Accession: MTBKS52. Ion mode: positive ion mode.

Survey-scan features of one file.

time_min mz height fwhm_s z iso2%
15.70 652.674 2.3e1 4 - -
15.71 284.921 2.9e1 9 - -
15.71 575.553 2.4e1 6 - -
15.71 102.131 2.3e1 13 - -
15.71 649.657 2.3e1 3 - -
15.71 101.011 1.9e1 11 - -
15.71 673.635 1.7e1 3 - -
15.71 698.655 1.3e1 4 - -
15.72 632.622 4.3e1 4 - -
15.72 786.517 3.1e1 4 - -
15.72 512.520 3.1e1 10 - -
15.72 759.484 2.3e1 3 - -
15.72 483.477 7.7e0 5 - -
15.73 535.509 2.0e1 4 - -
15.73 928.255 1.9e1 2 - -
15.73 114.016 1.1e1 5 - -
15.73 709.657 1.0e1 5 - -
15.73 137.963 9.1e0 8 - -
15.74 577.558 3.3e1 11 - -
15.74 583.587 2.4e1 7 - -
15.74 744.723 1.0e1 3 - -
15.75 622.634 4.2e1 7 - -
15.75 522.497 4.1e1 5 - -
15.75 610.626 3.9e1 13 - -
15.75 537.518 2.6e1 7 - -
15.75 498.511 2.5e1 5 - -
15.75 670.627 2.0e1 5 - -
15.75 527.532 1.8e1 7 - -
15.75 506.464 1.5e1 6 - -
15.75 149.032 1.4e1 5 - -
15.75 568.577 4.5e1 9 - -
15.75 510.513 3.8e1 4 - -
15.75 582.602 3.8e1 7 - -
15.75 534.506 3.4e1 11 - -
15.75 672.630 2.1e1 4 - -
15.75 720.730 1.3e1 3 - -
15.76 648.645 4.2e1 3 - -
15.76 223.993 3.9e1 10 - -
15.76 557.588 8.9e0 4 - -
15.76 167.990 8.1e0 4 - -
15.77 614.570 3.0e1 4 - -
15.77 542.568 2.7e1 3 - -
15.77 589.555 2.5e1 2 - -
15.77 601.550 1.8e1 7 - -
15.77 483.468 9.1e0 6 - -
15.77 584.491 8.5e0 5 - -
15.78 624.627 3.7e1 3 - -
15.78 651.673 2.8e1 6 - -
15.78 635.630 2.6e1 4 - -
15.78 656.615 2.3e1 8 - -
15.78 138.982 2.1e1 4 - -
15.78 629.569 1.8e1 11 - -
15.78 626.655 1.7e1 5 - -
15.78 653.675 1.4e1 3 - -
15.78 124.090 8.1e0 5 - -
15.79 618.593 4.7e1 7 - -
15.79 664.670 3.7e1 6 - -
15.79 508.497 2.5e1 4 - -
15.79 110.021 2.0e1 16 - -
15.79 171.152 1.2e1 5 - -
15.79 109.523 7.1e0 3 - -
15.80 616.588 3.7e1 5 - -
15.80 565.564 3.1e1 3 - -
15.80 647.621 2.6e1 7 - -
15.80 556.579 2.2e1 4 - -
15.80 587.531 1.7e1 4 - -
15.80 157.004 5.4e0 3 - -
15.80 600.546 2.4e1 4 - -
15.80 101.511 2.0e1 11 - -
15.80 273.175 1.4e1 4 - -
15.81 589.549 3.1e1 5 - -
15.81 690.694 2.1e1 5 - -
15.81 182.194 1.8e1 6 - -
15.81 492.463 1.5e1 7 - -
15.81 487.351 9.3e0 4 - -
15.81 728.711 8.1e0 3 - -
15.82 660.643 3.6e1 7 - -
15.82 512.530 2.9e1 7 - -
15.82 688.672 2.9e1 5 - -
15.82 537.506 2.1e1 5 - -
15.82 569.592 2.0e1 3 - -
15.82 241.881 1.0e1 4 - -
15.83 538.545 4.6e1 6 - -
15.83 662.658 3.9e1 6 - -
15.83 650.667 3.4e1 2 - -
15.83 603.551 2.5e1 6 - -
15.83 244.887 1.0e1 8 - -
15.84 582.589 4.5e1 3 - -
15.84 646.628 4.2e1 21 - -
15.84 138.979 1.7e1 5 - -
15.84 468.466 1.0e1 6 - -
15.85 593.582 3.7e1 6 - -
15.85 630.590 3.1e1 7 - -
15.85 591.581 2.8e1 4 - -
15.85 668.631 2.3e1 5 - -
15.85 115.965 1.5e1 8 - -
15.85 750.802 7.1e0 5 - -
15.86 648.653 3.5e1 6 - -
15.86 581.584 3.2e1 7 - -
15.86 605.575 3.0e1 6 - -
15.86 496.490 2.6e1 5 - -
15.86 553.562 2.4e1 6 - -
15.86 145.964 2.0e1 5 - -
15.86 625.645 1.8e1 5 - -
15.86 602.577 3.7e1 8 - -
15.86 145.961 2.1e1 13 - -
15.86 478.439 1.5e1 2 - -
15.86 585.524 1.3e1 7 - -
15.86 481.438 9.1e0 5 - -
15.87 644.611 3.5e1 11 - -
15.87 532.493 2.9e1 4 - -
15.87 339.354 2.5e1 5 - -
15.87 480.452 2.3e1 5 - -
15.87 487.353 1.1e1 4 - -
15.87 113.972 8.1e0 6 - -
15.88 548.522 4.3e1 16 - -
15.88 508.493 3.2e1 6 - -
15.88 549.513 2.6e1 5 - -
15.88 586.529 2.4e1 4 - -
15.88 561.528 2.4e1 5 - -
15.89 662.647 4.2e1 6 - -
15.89 522.505 3.0e1 6 - -
15.89 513.526 1.3e1 6 - -
15.90 658.634 3.1e1 8 - -
15.90 595.593 2.9e1 6 - -
15.90 526.535 2.9e1 4 - -
15.90 511.510 1.7e1 2 - -
15.90 505.465 6.1e0 5 - -
15.91 141.987 3.3e1 5 - -
15.91 675.661 2.3e1 10 - -
15.91 384.348 1.7e1 4 - -
15.91 117.960 7.1e0 4 - -
15.91 141.000 3.9e1 7 - -
15.91 551.538 3.1e1 4 - -
15.91 672.642 2.8e1 9 - -
15.91 575.532 2.4e1 8 - -
15.91 643.573 1.9e1 5 - -
15.91 301.142 1.0e1 5 - -
15.92 534.508 3.4e1 11 - -
15.92 565.557 3.4e1 4 - -
15.92 223.998 2.8e1 4 - -
15.92 635.619 2.7e1 7 - -
15.92 712.658 1.1e1 6 - -
15.93 536.524 4.1e1 6 - -
15.93 583.604 2.4e1 10 - -
15.93 702.697 2.2e1 6 - -
15.93 506.493 1.7e1 5 - -
15.93 140.961 8.7e0 7 - -
15.94 632.613 4.3e1 10 - -
15.94 607.600 3.3e1 20 - -
15.94 569.576 2.4e1 3 - -
15.94 661.644 2.3e1 5 - -
15.94 598.520 2.3e1 6 - -
15.94 672.655 2.2e1 5 - -
15.94 597.616 2.0e1 5 - -
15.94 637.330 7.1e0 3 - -
15.95 650.651 4.2e1 4 - -
15.95 567.566 3.9e1 11 - -
15.95 560.521 3.1e1 5 - -
15.95 700.661 2.8e1 7 - -
15.95 453.796 1.0e1 7 - -
15.96 623.622 3.7e1 5 - -
15.96 406.338 3.0e1 5 - -
15.96 525.526 2.7e1 8 - -
15.96 512.512 2.6e1 8 - -
15.96 539.535 2.3e1 3 - -
15.96 413.269 1.6e1 6 - -
15.96 105.959 1.5e1 4 - -
15.96 102.096 1.4e1 4 - -
15.96 544.487 1.1e1 4 - -
15.96 436.357 9.1e0 4 - -
15.96 500.528 8.1e0 3 - -
15.97 563.525 2.6e1 4 - -
15.97 589.542 2.3e1 4 - -
15.97 339.347 1.8e1 4 - -
15.97 511.510 1.5e1 4 - -
15.97 746.748 1.5e1 6 - -
15.97 557.605 9.1e0 4 - -
15.97 688.681 2.4e1 7 - -
15.97 645.607 2.2e1 6 - -
15.97 470.466 1.4e1 14 - -
15.97 101.014 1.1e1 3 - -
15.97 750.705 1.0e1 3 - -
15.98 582.599 4.5e1 10 - -
15.98 146.984 3.8e1 18 - -
15.98 631.591 3.2e1 13 - -
15.98 637.634 3.0e1 4 - -
15.98 698.655 1.5e1 3 - -
15.99 524.516 4.6e1 7 - -
15.99 574.535 4.3e1 10 - -
15.99 602.572 3.8e1 5 - -
15.99 577.554 3.6e1 6 - -
15.99 656.612 3.2e1 4 - -
15.99 140.996 2.7e1 17 - -
15.99 692.704 2.4e1 7 - -
15.99 600.544 2.0e1 6 - -
15.99 659.616 1.5e1 4 - -
15.99 505.453 1.3e1 6 - -
15.99 530.513 8.3e0 5 - -
16.00 674.651 3.3e1 6 - -
16.00 508.486 2.8e1 9 - -
16.00 689.685 2.0e1 7 - -
16.00 170.102 1.1e1 8 - -
16.00 113.965 1.0e1 8 - -
16.01 595.597 3.4e1 7 - -
16.01 612.664 1.8e1 3 - -
16.01 245.888 1.7e1 7 - -
16.02 702.673 2.1e1 3 - -
16.02 523.506 2.0e1 7 - -
16.02 528.540 1.8e1 9 - -
16.02 627.580 1.6e1 6 - -
16.02 630.602 4.2e1 15 - -
16.02 676.684 3.4e1 6 - -
16.02 614.556 3.0e1 5 - -
16.02 546.503 2.7e1 3 - -
16.02 537.519 2.6e1 4 - -
16.02 716.721 1.8e1 9 - -
16.02 102.085 1.1e1 6 - -
16.03 588.552 3.7e1 15 - -
16.03 690.667 3.4e1 4 - -
16.03 597.511 1.3e1 4 - -
16.03 731.727 1.3e1 3 - -
16.04 638.660 4.4e1 12 - -
16.04 243.894 4.4e1 4 - -
16.04 513.533 1.7e1 6 - -
16.04 641.559 1.5e1 4 - -
16.05 609.605 3.6e1 3 - -
16.05 565.547 3.2e1 11 - -
16.05 581.581 3.2e1 9 - -
16.05 512.527 2.9e1 4 - -
16.05 103.961 2.2e1 27 - -
16.05 142.998 1.4e1 4 - -
16.05 100.012 1.1e1 4 - -
16.05 485.501 7.1e0 3 - -
16.06 223.992 2.6e1 7 - -
16.06 182.195 2.5e1 6 - -
16.06 556.588 2.1e1 8 - -
16.07 650.642 4.6e1 4 - -
16.07 633.626 3.2e1 7 - -
16.07 644.604 3.1e1 6 - -
16.07 103.959 2.8e1 4 - -
16.07 625.633 2.7e1 3 - -
16.07 663.648 2.4e1 6 - -
16.07 561.529 1.9e1 7 - -
16.07 928.248 1.3e1 6 - -
16.08 616.584 4.2e1 19 - -
16.08 652.655 3.5e1 5 - -
16.08 704.692 3.3e1 9 - -
16.08 146.982 3.2e1 4 - -
16.08 549.517 2.3e1 4 - -
16.08 544.491 1.5e1 5 - -
16.08 518.469 1.4e1 5 - -
16.08 522.508 3.5e1 5 - -
16.08 567.577 3.5e1 7 - -
16.08 526.542 3.4e1 8 - -
16.08 510.513 3.0e1 8 - -
16.08 589.544 2.9e1 6 - -
16.08 539.546 2.4e1 4 - -
16.08 511.504 1.9e1 6 - -
16.08 680.712 1.8e1 5 - -
16.09 638.649 4.3e1 4 - -
16.09 662.663 4.1e1 5 - -
16.09 182.965 3.7e1 6 1 -
16.09 508.497 2.5e1 6 - -
16.09 384.345 1.1e1 3 - -
16.10 186.986 2.0e1 4 - -
16.10 136.030 1.4e1 8 - -
16.10 715.174 1.4e1 4 - -
16.11 650.655 4.7e1 7 - -
16.11 646.621 3.7e1 4 - -
16.11 507.466 1.6e1 5 - -
16.11 110.024 1.6e1 10 - -
16.11 732.735 1.4e1 4 - -
16.12 621.607 3.5e1 2 - -
16.12 712.689 1.4e1 5 - -
16.12 250.194 7.1e0 6 - -
16.13 182.969 3.5e1 2 - -
16.13 668.620 2.2e1 7 - -
16.13 724.697 1.7e1 4 - -
16.13 495.473 1.4e1 4 - -
16.13 101.511 1.0e1 7 - -
16.13 105.956 9.1e0 4 - -
16.13 605.573 3.0e1 3 - -
16.13 586.529 2.9e1 5 - -
16.13 633.611 2.9e1 3 - -
16.13 653.658 2.0e1 4 - -
16.13 284.304 1.6e1 5 - -
16.13 142.994 1.1e1 5 - -
16.13 756.732 9.1e0 4 - -
16.14 688.682 3.5e1 6 - -
16.14 111.523 3.0e1 13 - -
16.14 571.483 1.5e1 6 - -
16.14 101.016 9.6e0 6 - -
16.15 666.676 3.4e1 6 - -
16.15 575.536 2.8e1 11 - -
16.15 560.524 2.5e1 6 - -
16.15 629.584 2.1e1 3 - -
16.15 147.948 1.2e1 3 - -
16.16 676.656 3.5e1 3 - -
16.16 672.631 2.6e1 4 - -
16.16 182.195 2.4e1 7 - -
16.16 518.466 2.0e1 4 - -
16.16 681.601 1.2e1 3 - -
16.17 562.541 4.7e1 5 - -
16.17 660.633 3.7e1 3 - -
16.17 588.545 3.7e1 13 - -
16.17 657.603 2.4e1 6 - -
16.17 504.456 1.3e1 5 - -
16.17 110.020 1.1e1 5 - -
16.18 319.303 3.0e1 2 - -
16.18 701.673 1.6e1 4 - -
16.18 170.097 1.3e1 3 - -
16.18 228.198 1.0e1 8 - -
16.18 752.697 1.0e1 4 - -
16.18 722.752 8.5e0 4 - -
16.19 610.618 4.2e1 6 - -
16.19 686.657 2.9e1 5 - -
16.19 103.959 2.2e1 5 - -
16.19 691.673 2.2e1 5 - -
16.19 105.961 1.4e1 5 - -
16.19 526.424 1.1e1 3 - -
16.19 550.544 4.6e1 4 - -
16.19 644.621 3.6e1 7 - -
16.19 547.494 2.2e1 6 - -
16.19 685.627 1.6e1 8 - -
16.19 716.215 1.0e1 5 - -
16.20 554.566 4.5e1 15 - -
16.20 617.580 3.2e1 10 - -
16.20 551.534 2.8e1 4 - -
16.20 182.964 2.5e1 3 - -
16.20 677.683 2.2e1 5 - -
16.20 705.695 1.6e1 4 - -
16.21 581.586 3.1e1 2 - -
16.21 676.681 3.1e1 5 - -
16.21 684.639 2.3e1 3 - -
16.21 525.517 2.2e1 10 - -
16.21 339.352 1.5e1 3 - -
16.21 145.963 1.4e1 5 - -
16.21 142.992 1.3e1 4 - -
16.21 472.489 9.1e0 5 - -
16.22 690.679 3.5e1 8 - -
16.22 621.615 3.5e1 4 - -
16.22 658.618 3.3e1 5 - -
16.22 111.520 2.2e1 5 - -
16.22 625.669 1.2e1 4 - -
16.23 550.536 4.5e1 9 - -
16.23 597.616 2.8e1 6 - -
16.23 413.273 2.0e1 5 - -
16.24 623.630 3.3e1 9 - -
16.24 700.653 2.9e1 4 - -
16.24 243.889 2.8e1 4 - -
16.24 524.516 4.2e1 14 - -
16.24 616.584 3.9e1 24 - -
16.24 562.535 3.9e1 8 - -
16.24 526.535 3.3e1 5 - -
16.24 693.617 1.5e1 3 - -
16.24 584.624 1.1e1 4 - -
16.25 610.627 3.9e1 5 - -
16.25 586.525 2.3e1 3 - -
16.25 673.638 2.1e1 13 - -
16.25 714.690 2.1e1 5 - -
16.25 928.241 1.5e1 7 - -
16.25 713.687 1.3e1 4 - -
16.25 142.995 1.2e1 5 - -
16.25 542.445 9.1e0 4 - -
16.26 552.544 4.7e1 4 - -
16.26 563.538 3.3e1 14 - -
16.26 651.655 3.3e1 8 - -
16.26 537.524 2.9e1 3 - -
16.26 577.548 2.7e1 3 - -
16.26 661.632 2.6e1 5 - -
16.26 544.481 1.5e1 4 - -
16.26 138.977 7.1e0 5 - -
16.27 495.479 1.1e1 3 - -
16.27 112.518 9.9e0 6 - -
16.28 678.683 3.3e1 2 - -
16.28 600.543 2.7e1 6 - -
16.28 669.643 2.1e1 6 - -
16.28 103.963 2.0e1 7 - -
16.28 365.124 1.0e1 5 - -
16.28 112.119 6.1e0 3 - -
16.29 642.590 3.5e1 7 - -
16.29 536.532 3.1e1 4 - -
16.29 487.380 1.5e1 7 - -
16.29 284.923 1.2e1 3 - -
16.29 729.646 1.2e1 5 - -
16.30 542.558 2.0e1 3 - -
16.30 141.958 2.0e1 10 - -
16.30 583.610 1.9e1 4 - -
16.30 698.650 1.7e1 5 - -
16.30 523.500 1.6e1 4 - -
16.30 644.609 4.1e1 3 - -
16.30 593.584 4.0e1 5 - -
16.30 526.527 3.5e1 3 - -
16.30 645.608 3.1e1 5 - -
16.30 609.620 3.0e1 4 - -
16.30 182.967 2.6e1 4 - -
16.30 140.996 2.3e1 3 - -
16.30 111.522 1.8e1 4 - -
16.30 571.482 1.2e1 5 - -
